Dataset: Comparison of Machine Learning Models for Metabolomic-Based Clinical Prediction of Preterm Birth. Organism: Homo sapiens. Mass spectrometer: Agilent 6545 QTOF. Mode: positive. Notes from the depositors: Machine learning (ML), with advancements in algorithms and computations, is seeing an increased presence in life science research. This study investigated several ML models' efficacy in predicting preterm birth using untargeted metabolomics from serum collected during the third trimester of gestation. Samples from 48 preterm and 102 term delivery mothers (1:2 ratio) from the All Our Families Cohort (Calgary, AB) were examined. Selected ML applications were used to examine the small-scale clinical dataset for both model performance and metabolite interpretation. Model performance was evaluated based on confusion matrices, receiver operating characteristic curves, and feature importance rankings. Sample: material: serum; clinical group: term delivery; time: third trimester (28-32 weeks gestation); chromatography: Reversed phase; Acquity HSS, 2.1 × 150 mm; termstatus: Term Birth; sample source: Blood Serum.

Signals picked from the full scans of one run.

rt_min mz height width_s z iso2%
3.36 293.090 7.7e2 4 - -
3.36 254.103 7.7e2 2 - -
3.36 99.081 7.3e2 3 - -
3.36 145.086 3.9e3 3 - -
3.36 167.996 3.4e3 4 - -
3.36 363.131 3.3e3 3 1 -
3.36 103.528 1.6e3 4 - -
3.36 124.006 1.4e3 5 - -
3.36 164.059 1.2e3 2 - -
3.36 242.069 1.2e3 4 - -
3.36 351.151 9.2e2 7 - -
3.36 129.038 9.2e2 4 - -
3.36 357.088 7.3e2 2 - -
3.36 114.970 7.3e2 5 - -
3.37 229.104 3.3e3 13 1 -
3.37 241.068 2.4e3 4 - -
3.37 334.172 1.4e3 4 - -
3.37 367.148 3.5e3 6 1 -
3.37 485.357 1.6e3 4 1 -
3.37 275.083 8.0e2 4 - -
3.38 243.182 5.0e3 4 2 -
3.38 211.143 1.8e3 3 - -
3.38 202.047 1.5e3 4 1 -
3.38 163.034 1.5e3 4 - -
3.38 184.097 1.1e3 4 - -
3.38 202.107 1.1e3 5 - -
3.38 321.142 2.2e3 3 1 -
3.38 395.177 1.9e3 3 1 -
3.38 367.182 1.8e3 4 1 -
3.38 228.128 1.5e3 3 - -
3.38 237.073 6.9e2 6 - -
3.39 255.120 1.3e3 4 - -
3.40 227.089 5.6e3 4 1 -
3.40 189.123 1.2e3 4 - -
3.40 299.159 9.4e2 4 - -
3.40 290.099 8.4e2 8 - -
3.41 239.148 3.8e3 3 1 -
3.41 293.146 3.3e3 5 - -
3.41 120.080 2.1e3 4 - -
3.41 323.100 9.8e2 4 - -
3.41 139.051 1.9e3 3 - -
3.41 294.137 1.3e3 6 - -
3.41 102.091 1.1e3 4 - -
3.41 256.174 9.3e2 3 - -
3.42 219.053 2.1e3 4 - -
3.42 223.143 1.8e3 3 - -
3.42 208.094 1.3e3 4 - -
3.42 73.064 1.2e3 4 - -
3.42 87.028 1.1e3 4 - -
3.43 569.291 1.8e3 4 1 -
3.43 89.059 9.3e2 3 - -
3.43 285.149 7.3e2 3 - -
3.43 173.018 4.4e3 4 1 -
3.43 373.191 8.0e2 16 - -
3.43 145.017 7.7e2 3 - -
3.44 111.043 5.3e3 3 1 -
3.44 167.002 5.0e3 3 - -
3.44 208.028 8.7e2 4 - -
3.45 117.102 4.9e3 3 1 -
3.45 205.044 1.8e3 4 - -
3.45 104.518 8.5e2 5 - -
3.45 139.084 7.2e2 7 - -
3.46 267.132 2.9e3 5 - -
3.46 152.081 1.3e3 3 - -
3.46 221.169 1.2e3 4 - -
3.46 135.055 8.0e2 3 - -
3.46 390.198 3.5e3 5 1 -
3.46 394.232 2.0e3 11 1 -
3.46 195.063 1.4e3 4 - -
3.46 379.182 1.1e3 4 - -
3.46 543.293 7.7e2 6 - -
3.47 409.186 2.2e3 3 1 -
3.47 257.098 1.8e3 9 - -
3.47 297.091 1.4e3 3 - -
3.47 302.146 1.2e3 3 - -
3.47 143.072 3.1e3 4 - -
3.47 249.061 2.7e3 4 - -
3.47 117.057 2.1e3 3 - -
3.47 142.065 1.7e3 4 - -
3.47 160.075 1.4e3 3 - -
3.47 115.054 1.4e3 4 - -
3.47 91.054 1.3e3 4 - -
3.47 289.048 9.3e2 4 - -
3.47 255.122 7.6e2 5 - -
3.48 229.104 3.4e3 5 - -
3.48 431.225 3.4e3 3 - -
3.48 122.025 8.7e2 3 - -
3.48 130.065 3.0e3 4 1 -
3.48 238.107 1.6e3 8 - -
3.48 309.180 7.8e2 7 - -
3.49 271.114 1.7e3 9 - -
3.49 301.125 1.6e3 5 - -
3.49 217.068 1.2e3 3 - -
3.49 515.282 1.0e3 3 - -
3.50 464.235 1.2e3 6 1 -
3.50 235.105 1.1e3 4 - -
3.50 219.110 4.1e3 3 1 -
3.50 114.091 3.9e3 4 1 -
3.50 200.089 3.1e3 4 - -
3.50 136.073 1.3e3 5 - -
3.51 372.188 3.9e3 16 - -
3.51 289.124 1.9e3 4 - -
3.51 237.109 1.4e3 5 - -
3.51 279.169 9.6e2 3 - -
3.51 299.112 7.6e2 4 - -
3.52 269.098 2.4e3 4 1 -
3.52 172.052 1.1e3 3 - -
3.52 240.122 1.1e3 4 - -
3.52 185.115 8.7e2 5 - -
3.53 237.159 2.3e3 4 1 -
3.53 178.084 1.2e3 13 - -
3.53 168.063 1.0e3 4 - -
3.53 259.114 9.1e2 8 - -
3.53 445.240 3.6e3 7 1 -
3.53 173.107 2.1e3 3 - -
3.53 189.123 1.7e3 3 - -
3.53 177.050 1.6e3 3 - -
3.53 289.088 1.2e3 3 - -
3.53 257.045 1.2e3 4 - -
3.53 197.128 1.1e3 5 - -
3.54 102.091 1.5e3 4 - -
3.54 602.312 1.3e3 3 1 -
3.54 61.007 1.3e3 6 - -
3.54 284.159 1.2e3 3 - -
3.54 255.131 9.6e2 4 - -
3.54 199.156 9.0e2 3 - -
3.54 315.140 8.0e2 11 - -
3.54 167.068 7.7e2 5 - -
3.54 115.075 2.4e3 4 - -
3.54 253.154 1.6e3 3 - -
3.54 242.138 8.5e2 3 - -
3.54 258.108 8.4e2 5 - -
3.55 506.245 4.7e3 3 1 -
3.55 231.170 3.2e3 3 1 -
3.55 337.172 1.5e3 5 1 -
3.55 283.164 8.6e2 5 - -
3.56 189.013 1.2e3 5 - -
3.56 404.214 2.1e3 7 1 -
3.57 138.091 7.9e2 5 - -
3.57 106.027 7.5e2 4 - -
3.57 226.016 2.4e3 4 1 -
3.57 260.010 8.6e2 3 - -
3.58 261.142 3.4e3 3 - -
3.58 96.520 3.3e3 4 - -
3.58 261.064 3.1e3 4 1 -
3.58 319.161 2.8e3 10 1 -
3.58 432.209 2.6e3 6 - -
3.58 210.043 2.4e3 4 - -
3.58 479.122 1.9e3 2 - -
3.58 97.991 1.6e3 5 - -
3.58 321.061 1.6e3 3 - -
3.58 85.012 1.2e3 4 - -
3.58 215.022 1.2e3 5 - -
3.58 457.140 8.3e2 2 - -
3.58 103.590 3.7e3 3 - -
3.58 131.036 3.4e3 4 - -
3.58 285.118 1.5e3 3 1 -
3.58 95.049 1.5e3 4 - -
3.58 193.045 1.2e3 4 - -
3.58 56.964 1.2e3 4 - -
3.58 215.077 1.1e3 3 - -
3.58 298.125 9.7e2 4 - -
3.58 299.145 8.7e2 6 - -
3.58 582.297 8.4e2 4 - -
3.59 126.091 5.1e3 3 - -
3.59 151.032 3.4e3 4 1 -
3.59 56.049 2.5e3 3 - -
3.59 543.288 1.9e3 3 - -
3.59 448.240 1.5e3 6 1 -
3.59 195.149 1.5e3 3 - -
3.59 273.156 1.1e3 3 1 -
3.59 240.158 9.0e2 4 - -
3.59 126.593 8.7e2 3 - -
3.59 200.127 3.0e3 4 - -
3.59 617.313 1.5e3 12 - -
3.59 410.226 1.1e3 7 1 -
3.59 235.062 7.0e2 5 - -
3.60 245.099 3.5e3 7 1 -
3.60 148.112 2.5e3 4 1 -
3.60 418.226 1.9e3 12 1 -
3.60 165.138 1.5e3 4 - -
3.61 545.292 2.8e3 6 1 -
3.61 345.150 2.1e3 7 1 -
3.61 211.057 1.2e3 3 - -
3.61 168.099 8.5e2 5 - -
3.62 182.079 4.0e3 4 - -
3.62 158.117 1.6e3 3 - -
3.62 132.102 1.0e3 5 - -
3.62 180.063 1.0e3 5 - -
3.62 263.079 1.1e3 9 - -
3.62 109.041 8.0e2 5 - -
3.62 194.079 7.1e2 5 - -
3.63 478.250 2.1e3 5 1 -
3.63 303.140 1.8e3 5 1 -
3.63 174.091 1.4e3 3 - -
3.63 208.094 1.4e3 3 - -
3.63 216.123 9.7e2 4 - -
3.63 275.135 7.7e2 11 - -
3.63 228.133 8.3e2 4 - -
3.64 189.123 3.0e3 3 1 -
